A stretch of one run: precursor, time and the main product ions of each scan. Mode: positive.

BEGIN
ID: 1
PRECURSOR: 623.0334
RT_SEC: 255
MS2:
mz:540.0059 height:100
mz:623.0321 height:100
mz:477.9883 height:36
mz:558.0157 height:29
mz:393.9713 height:21
mz:475.9928 height:19
mz:455.9846 height:18
mz:415.9727 height:13
mz:413.9762 height:10
mz:541.0085 height:9
mz:331.9532 height:8
mz:351.9586 height:6
mz:291.9391 height:6
mz:353.9546 height:5
mz:289.9436 height:5
mz:457.9812 height:4
mz:352.9453 height:4
mz:395.9652 height:4
END

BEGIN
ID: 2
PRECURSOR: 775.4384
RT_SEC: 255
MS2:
mz:344.1824 height:100
mz:624.3719 height:33
mz:345.1862 height:17
mz:230.1179 height:16
mz:625.3789 height:16
mz:227.1001 height:15
mz:606.3574 height:15
mz:395.2755 height:12
mz:583.3204 height:12
mz:584.3304 height:9
mz:525.3022 height:8
mz:472.2459 height:7
mz:245.1107 height:7
mz:607.3407 height:6
mz:508.2787 height:5
mz:426.2348 height:5
mz:596.3636 height:5
mz:242.1579 height:5
mz:773.3677 height:5
mz:626.3822 height:4
mz:509.2906 height:4
mz:396.2659 height:4
mz:721.4370 height:4
mz:213.1300 height:4
mz:338.1380 height:4
mz:527.3065 height:4
mz:608.3637 height:4
mz:732.3326 height:4
END

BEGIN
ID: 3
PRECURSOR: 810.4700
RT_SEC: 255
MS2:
mz:360.1900 height:100
mz:361.1945 height:35
mz:263.1390 height:12
mz:245.1077 height:10
mz:229.1542 height:10
mz:459.2503 height:9
mz:244.1370 height:8
mz:344.1765 height:7
mz:362.1917 height:7
mz:247.1076 height:6
mz:558.3208 height:5
mz:326.1717 height:5
mz:769.1721 height:4
mz:764.4098 height:4
mz:191.0446 height:4
mz:807.4409 height:4
mz:808.4320 height:4
mz:312.1962 height:4
mz:541.2763 height:4
mz:340.1462 height:4
END

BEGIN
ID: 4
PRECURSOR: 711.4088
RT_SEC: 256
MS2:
mz:344.1816 height:100
mz:227.1023 height:26
mz:496.3120 height:21
mz:345.1844 height:18
mz:583.3243 height:16
mz:397.2441 height:10
mz:497.3152 height:7
mz:199.1091 height:6
mz:584.3239 height:5
mz:472.2393 height:5
mz:326.1713 height:5
mz:455.2664 height:4
mz:298.1745 height:3
mz:229.1172 height:3
mz:242.1502 height:3
mz:228.1052 height:3
mz:478.3039 height:3
mz:346.1871 height:3
mz:247.1268 height:3
mz:593.3662 height:2
mz:398.2471 height:2
mz:86.0973 height:2
mz:342.1813 height:2
END

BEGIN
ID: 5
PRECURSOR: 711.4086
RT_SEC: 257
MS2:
mz:344.1816 height:100
mz:227.1014 height:33
mz:496.3120 height:28
mz:583.3273 height:22
mz:345.1871 height:21
mz:397.2474 height:12
mz:346.1860 height:8
mz:199.1102 height:7
mz:472.2377 height:6
mz:497.3173 height:6
mz:229.1177 height:5
mz:242.1541 height:5
mz:326.1704 height:5
mz:247.1306 height:5
mz:230.1138 height:5
mz:585.3284 height:4
mz:228.1045 height:4
mz:455.2730 height:4
mz:101.0698 height:4
mz:584.3265 height:4
mz:555.3278 height:4
mz:468.3125 height:3
mz:342.1748 height:3
mz:229.1525 height:3
mz:458.2883 height:3
mz:245.1133 height:3
mz:200.1155 height:3
mz:398.2375 height:3
END

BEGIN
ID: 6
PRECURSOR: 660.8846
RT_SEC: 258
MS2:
mz:344.1816 height:100
mz:227.1034 height:43
mz:296.1968 height:34
mz:395.2619 height:34
mz:229.1526 height:28
mz:345.1871 height:27
mz:245.1120 height:23
mz:199.1078 height:20
mz:230.1125 height:17
mz:583.3288 height:15
mz:492.3090 height:15
mz:242.1493 height:12
mz:197.1282 height:11
mz:247.1275 height:10
mz:440.3089 height:6
mz:594.3239 height:6
mz:641.0150 height:6
mz:326.1676 height:6
mz:246.1154 height:5
mz:244.1281 height:5
mz:450.2138 height:5
mz:472.2101 height:5
mz:472.2451 height:5
mz:297.1953 height:5
mz:355.1588 height:5
mz:396.2769 height:5
mz:302.1421 height:5
mz:413.2509 height:5
END

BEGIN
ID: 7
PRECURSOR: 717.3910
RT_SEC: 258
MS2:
mz:245.1130 height:100
mz:508.2770 height:59
mz:583.3201 height:37
mz:409.2075 height:31
mz:607.3458 height:24
mz:344.1824 height:23
mz:509.2831 height:19
mz:584.3337 height:13
mz:455.2612 height:12
mz:169.1339 height:9
mz:608.3418 height:9
mz:496.3220 height:8
mz:229.1572 height:7
mz:246.1154 height:7
mz:310.1385 height:7
mz:227.1054 height:7
mz:381.2083 height:6
mz:410.2130 height:6
mz:480.2814 height:6
mz:579.3477 height:6
mz:585.3394 height:6
mz:345.1775 height:6
mz:342.1775 height:5
mz:395.2774 height:4
mz:472.2598 height:4
mz:230.1138 height:4
mz:683.3950 height:4
mz:341.1878 height:4
END

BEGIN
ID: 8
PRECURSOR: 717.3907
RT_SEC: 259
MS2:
mz:245.1133 height:100
mz:508.2754 height:46
mz:409.2067 height:34
mz:583.3256 height:29
mz:584.3239 height:17
mz:607.3431 height:15
mz:509.2766 height:12
mz:381.2116 height:11
mz:410.2105 height:9
mz:246.1153 height:8
mz:608.3483 height:7
mz:455.2660 height:7
mz:229.1539 height:6
mz:344.1819 height:5
mz:480.2787 height:5
mz:342.1816 height:5
mz:279.1682 height:4
mz:682.4007 height:4
mz:169.1324 height:4
mz:215.1425 height:4
mz:395.2667 height:4
mz:230.1135 height:4
mz:456.2630 height:4
mz:244.1250 height:3
mz:411.2103 height:3
mz:510.2810 height:3
mz:555.3259 height:3
mz:537.3014 height:3
END

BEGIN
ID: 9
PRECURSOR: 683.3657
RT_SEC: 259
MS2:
mz:230.1134 height:100
mz:355.1810 height:18
mz:231.1140 height:12
mz:229.1550 height:11
mz:213.0912 height:8
mz:226.1653 height:6
mz:199.1050 height:5
mz:86.0965 height:5
mz:226.1256 height:5
mz:361.1978 height:5
mz:133.0591 height:4
mz:195.1114 height:4
mz:169.1290 height:4
mz:341.1585 height:4
mz:337.2295 height:4
mz:329.1935 height:4
mz:360.1966 height:4
mz:278.1494 height:3
mz:311.0725 height:3
mz:444.1139 height:3
mz:372.1519 height:3
mz:144.0360 height:3
mz:217.1283 height:3
mz:683.3709 height:3
mz:205.1307 height:3
mz:227.0998 height:3
mz:263.1429 height:3
mz:411.1908 height:3
END

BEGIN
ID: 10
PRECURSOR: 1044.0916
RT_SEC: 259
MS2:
mz:245.1133 height:100
mz:827.4441 height:20
mz:246.1163 height:14
mz:373.1726 height:11
mz:828.4355 height:11
mz:583.3336 height:8
mz:486.2622 height:5
mz:829.4572 height:4
mz:230.1102 height:4
mz:926.4843 height:4
mz:247.1138 height:4
mz:329.1648 height:3
mz:374.1809 height:3
mz:827.3196 height:3
mz:585.3425 height:3
mz:173.0876 height:3
mz:722.0481 height:2
END

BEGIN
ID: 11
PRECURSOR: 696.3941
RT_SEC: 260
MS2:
mz:245.1130 height:100
mz:200.1373 height:55
mz:583.3243 height:31
mz:246.1170 height:17
mz:228.1340 height:16
mz:455.2641 height:13
mz:342.1886 height:9
mz:584.3220 height:9
mz:373.1856 height:9
mz:229.1271 height:8
mz:195.1125 height:6
mz:472.3072 height:6
mz:242.1469 height:5
mz:456.2717 height:5
mz:183.1180 height:4
mz:120.0828 height:4
mz:141.0985 height:4
mz:555.3258 height:4
mz:201.1476 height:4
mz:356.1534 height:4
mz:481.7753 height:4
mz:155.1171 height:4
mz:199.1489 height:4
mz:230.1113 height:4
mz:360.1861 height:3
mz:279.1316 height:3
mz:345.1887 height:3
mz:197.1296 height:3
END

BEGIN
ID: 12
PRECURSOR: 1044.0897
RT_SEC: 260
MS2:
mz:245.1138 height:100
mz:827.4324 height:27
mz:828.4382 height:19
mz:373.1695 height:11
mz:246.1178 height:10
mz:583.3253 height:7
mz:486.2497 height:5
mz:829.4293 height:5
mz:830.4354 height:3
mz:927.4957 height:3
mz:247.1212 height:2
mz:584.3316 height:2
mz:926.4895 height:2
mz:928.5065 height:2
mz:374.1799 height:2
END

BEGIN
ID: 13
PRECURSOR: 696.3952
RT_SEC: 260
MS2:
mz:245.1134 height:100
mz:200.1375 height:28
mz:583.3249 height:21
mz:228.1314 height:17
mz:246.1163 height:15
mz:342.1804 height:10
mz:584.3267 height:9
mz:201.1409 height:8
mz:230.1143 height:7
mz:455.2577 height:6
mz:456.2670 height:6
mz:373.1827 height:5
mz:197.1261 height:5
mz:183.1114 height:5
mz:472.2990 height:4
mz:682.4058 height:4
mz:355.1544 height:4
mz:638.3495 height:4
mz:356.1408 height:4
mz:209.0905 height:3
mz:308.1963 height:3
mz:399.2042 height:3
mz:120.0820 height:3
mz:147.0776 height:3
mz:622.0321 height:3
mz:155.1155 height:3
mz:229.1619 height:3
mz:148.0594 height:3
END

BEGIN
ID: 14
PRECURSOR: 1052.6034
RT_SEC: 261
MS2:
mz:245.1135 height:100
mz:827.4208 height:24
mz:583.3164 height:18
mz:373.1671 height:15
mz:246.1125 height:10
mz:926.5009 height:9
mz:205.1060 height:8
mz:828.4133 height:8
mz:828.4615 height:8
mz:1052.6005 height:8
mz:535.3193 height:8
mz:829.4277 height:7
mz:1044.0839 height:6
mz:827.4840 height:6
mz:360.1579 height:6
mz:809.4938 height:6
mz:1043.6793 height:5
mz:1025.4989 height:5
mz:247.1122 height:5
mz:230.1173 height:5
mz:1033.4113 height:5
mz:1046.5779 height:5
END

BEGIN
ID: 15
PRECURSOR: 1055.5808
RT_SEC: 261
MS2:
mz:245.1127 height:100
mz:827.4299 height:21
mz:828.4298 height:19
mz:829.4357 height:14
mz:373.1796 height:11
mz:583.3195 height:9
mz:1043.5780 height:9
mz:246.1171 height:8
mz:253.1419 height:8
mz:809.4391 height:6
mz:890.4071 height:6
mz:1044.0858 height:6
mz:927.4984 height:6
mz:980.3421 height:6
mz:865.5079 height:5
mz:874.9750 height:5
mz:1044.5708 height:5
mz:1045.5990 height:5
mz:1055.5775 height:5
mz:1053.6194 height:4
mz:957.9952 height:4
mz:353.1366 height:4
mz:486.2628 height:4
END

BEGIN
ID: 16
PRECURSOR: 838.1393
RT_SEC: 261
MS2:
mz:245.1150 height:100
mz:653.3541 height:29
mz:583.3190 height:18
mz:229.1529 height:14
mz:636.3688 height:12
mz:455.2669 height:11
mz:654.3616 height:10
mz:644.0083 height:10
mz:246.1197 height:9
mz:215.1411 height:8
mz:827.4330 height:8
mz:373.1628 height:8
mz:344.1741 height:7
mz:828.4436 height:7
mz:682.4023 height:7
mz:233.1517 height:6
mz:787.8123 height:6
mz:217.1242 height:6
mz:653.4282 height:6
mz:356.1618 height:6
mz:497.3262 height:5
mz:836.4178 height:5
mz:201.1233 height:5
mz:827.3389 height:5
mz:245.0561 height:5
mz:312.1829 height:5
mz:342.1688 height:5
mz:645.8669 height:5
END

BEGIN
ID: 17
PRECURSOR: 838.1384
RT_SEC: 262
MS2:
mz:245.1143 height:100
mz:653.3618 height:16
mz:246.1151 height:15
mz:583.3242 height:13
mz:584.3259 height:12
mz:654.3590 height:11
mz:455.2651 height:8
mz:827.4283 height:7
mz:344.1823 height:7
mz:355.1595 height:5
mz:555.3242 height:5
mz:636.3511 height:4
mz:682.3875 height:4
mz:314.1923 height:4
mz:373.1685 height:4
mz:230.1161 height:3
mz:343.1845 height:3
mz:486.2581 height:3
mz:242.1496 height:3
mz:356.1436 height:3
mz:610.3387 height:3
mz:392.1852 height:3
mz:828.4309 height:3
mz:821.4226 height:3
mz:244.1233 height:2
mz:367.2697 height:2
mz:655.3786 height:2
mz:115.0894 height:2
END

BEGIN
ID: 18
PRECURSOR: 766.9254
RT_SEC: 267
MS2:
mz:344.1811 height:100
mz:508.2785 height:82
mz:607.3458 height:60
mz:409.2092 height:35
mz:583.3251 height:30
mz:608.3461 height:29
mz:509.2837 height:20
mz:345.1886 height:19
mz:227.0989 height:18
mz:455.2654 height:16
mz:584.3240 height:16
mz:480.2856 height:13
mz:381.2166 height:9
mz:456.2655 height:9
mz:510.2698 height:7
mz:245.1161 height:7
mz:296.1898 height:7
mz:169.1337 height:6
mz:310.1373 height:6
mz:292.1240 height:6
mz:342.1843 height:5
mz:244.1317 height:5
mz:487.2515 height:5
mz:410.2123 height:4
mz:585.3228 height:4
mz:472.2377 height:4
mz:228.1327 height:4
mz:215.1390 height:4
END

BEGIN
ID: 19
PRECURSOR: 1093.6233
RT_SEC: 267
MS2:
mz:344.1832 height:100
mz:926.5010 height:33
mz:345.1824 height:25
mz:927.5049 height:20
mz:472.2485 height:13
mz:326.1669 height:10
mz:1093.6093 height:7
mz:346.1920 height:6
mz:928.5338 height:6
mz:227.1110 height:5
mz:866.4889 height:5
mz:583.3219 height:5
mz:1090.6006 height:5
mz:585.3263 height:5
mz:1092.0298 height:5
mz:1025.5549 height:5
mz:1026.5500 height:5
mz:586.3305 height:4
mz:928.4972 height:4
mz:796.8828 height:4
mz:231.1190 height:4
mz:1084.6526 height:4
END

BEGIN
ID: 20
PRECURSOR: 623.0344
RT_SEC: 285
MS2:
mz:623.0308 height:100
mz:540.0067 height:99
mz:477.9901 height:37
mz:558.0177 height:32
mz:475.9937 height:22
mz:393.9718 height:16
mz:455.9874 height:16
mz:541.0103 height:12
mz:415.9706 height:11
mz:413.9762 height:10
mz:331.9535 height:8
mz:351.9575 height:7
mz:353.9570 height:6
mz:289.9436 height:6
mz:478.9909 height:5
mz:457.9809 height:5
mz:291.9416 height:4
mz:559.0167 height:4
mz:287.9495 height:4
mz:290.9265 height:4
END

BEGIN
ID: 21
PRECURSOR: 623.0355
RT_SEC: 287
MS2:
mz:623.0317 height:100
mz:540.0053 height:97
mz:477.9902 height:41
mz:558.0168 height:32
mz:475.9921 height:24
mz:393.9687 height:20
mz:413.9765 height:17
mz:455.9862 height:16
mz:415.9712 height:15
mz:541.0095 height:13
mz:457.9838 height:9
mz:331.9531 height:8
mz:289.9424 height:8
mz:351.9587 height:7
mz:478.9800 height:5
mz:373.9631 height:5
mz:559.0202 height:4
mz:352.9532 height:4
mz:291.9395 height:4
mz:395.9662 height:4
mz:204.9702 height:4
END

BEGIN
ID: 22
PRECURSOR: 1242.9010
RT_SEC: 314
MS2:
mz:426.3210 height:100
mz:817.5814 height:97
mz:818.5840 height:56
mz:834.6074 height:46
mz:427.3239 height:28
mz:835.6108 height:26
mz:373.2730 height:16
mz:819.5880 height:15
mz:839.5653 height:12
mz:836.6151 height:7
mz:431.2774 height:5
mz:355.2629 height:4
mz:428.3285 height:4
mz:374.2749 height:4
mz:799.5726 height:4
mz:391.2849 height:3
mz:800.5753 height:3
mz:820.5971 height:2
END

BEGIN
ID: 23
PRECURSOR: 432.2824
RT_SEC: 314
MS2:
mz:432.2807 height:100
mz:413.2661 height:17
mz:358.2655 height:15
mz:355.2671 height:12
mz:151.0551 height:10
mz:120.0861 height:9
mz:188.1455 height:9
mz:153.0891 height:8
mz:224.1637 height:8
mz:273.1138 height:8
mz:356.2685 height:8
mz:429.2214 height:7
END

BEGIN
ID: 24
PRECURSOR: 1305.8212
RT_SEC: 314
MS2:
mz:897.5234 height:100
mz:489.2381 height:49
mz:898.5302 height:46
mz:899.5233 height:37
mz:839.5637 height:20
mz:840.5631 height:18
mz:491.2342 height:17
mz:490.2433 height:15
mz:900.5296 height:13
mz:841.5647 height:9
mz:861.5545 height:6
mz:431.2847 height:4
mz:842.5732 height:3
mz:901.5408 height:2
mz:862.5513 height:2
END

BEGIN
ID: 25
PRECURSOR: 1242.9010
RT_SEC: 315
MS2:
mz:426.3208 height:100
mz:817.5826 height:72
mz:818.5841 height:43
mz:834.6093 height:37
mz:427.3253 height:22
mz:373.2720 height:21
mz:835.6153 height:18
mz:819.5892 height:12
mz:839.5709 height:11
mz:431.2768 height:6
mz:355.2627 height:6
mz:374.2773 height:4
mz:836.6166 height:3
mz:799.5692 height:3
mz:428.3289 height:3
mz:391.2825 height:3
mz:820.5960 height:2
mz:840.5707 height:2
END

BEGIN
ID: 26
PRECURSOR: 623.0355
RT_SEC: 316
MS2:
mz:540.0068 height:100
mz:623.0324 height:97
mz:477.9885 height:44
mz:558.0178 height:32
mz:475.9926 height:22
mz:393.9725 height:20
mz:455.9873 height:17
mz:415.9713 height:14
mz:413.9765 height:11
mz:541.0097 height:9
mz:351.9586 height:8
mz:331.9518 height:7
mz:457.9805 height:7
mz:289.9436 height:5
mz:559.0204 height:5
mz:287.9484 height:4
mz:245.9375 height:4
END

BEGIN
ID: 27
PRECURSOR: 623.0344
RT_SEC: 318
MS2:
mz:540.0063 height:100
mz:623.0314 height:96
mz:477.9896 height:39
mz:558.0173 height:34
mz:393.9708 height:23
mz:475.9932 height:22
mz:455.9877 height:16
mz:415.9739 height:15
mz:541.0078 height:13
mz:331.9543 height:11
mz:413.9776 height:10
mz:457.9848 height:6
mz:289.9421 height:6
mz:351.9610 height:6
mz:478.9897 height:5
mz:287.9457 height:5
mz:290.9294 height:4
mz:373.9640 height:4
mz:291.9376 height:4
END

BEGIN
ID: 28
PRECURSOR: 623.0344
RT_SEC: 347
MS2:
mz:540.0049 height:100
mz:623.0321 height:86
mz:477.9879 height:38
mz:558.0163 height:29
mz:455.9885 height:22
mz:393.9707 height:21
mz:475.9919 height:21
mz:415.9734 height:15
mz:413.9786 height:11
mz:331.9540 height:10
mz:541.0078 height:8
mz:351.9634 height:7
mz:457.9832 height:7
mz:353.9579 height:6
mz:289.9425 height:5
mz:287.9455 height:5
mz:559.0157 height:5
mz:333.9460 height:4
mz:416.9554 height:4
mz:478.9852 height:4
mz:291.9386 height:3
mz:395.9685 height:3
mz:125.9925 height:3
mz:494.0024 height:3
mz:204.9711 height:3
END

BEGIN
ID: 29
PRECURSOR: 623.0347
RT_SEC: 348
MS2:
mz:623.0326 height:100
mz:540.0052 height:93
mz:477.9908 height:31
mz:558.0142 height:26
mz:393.9697 height:19
mz:415.9711 height:16
mz:475.9932 height:16
mz:455.9860 height:13
mz:331.9527 height:10
mz:413.9775 height:9
mz:541.0082 height:9
mz:478.9882 height:7
mz:289.9413 height:6
mz:457.9854 height:6
mz:351.9591 height:6
mz:290.9260 height:4
mz:245.9353 height:4
mz:349.9610 height:4
mz:373.9669 height:4
mz:559.0176 height:4
mz:291.9412 height:4
mz:353.9496 height:4
END

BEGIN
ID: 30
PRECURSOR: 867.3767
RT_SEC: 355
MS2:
mz:453.1664 height:100
mz:454.1734 height:29
mz:455.1691 height:19
mz:437.1891 height:7
mz:456.1655 height:4
mz:155.0085 height:4
mz:728.1525 height:4
mz:107.9664 height:4
mz:386.8629 height:3
mz:455.2268 height:3
mz:760.4498 height:3
mz:140.0686 height:3
mz:366.9815 height:3
END

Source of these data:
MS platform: maXis
This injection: treatment: Cholic acid; time: 24 h; setting: bioreactor
Data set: Bile Acid Bioreactor Samples
MassIVE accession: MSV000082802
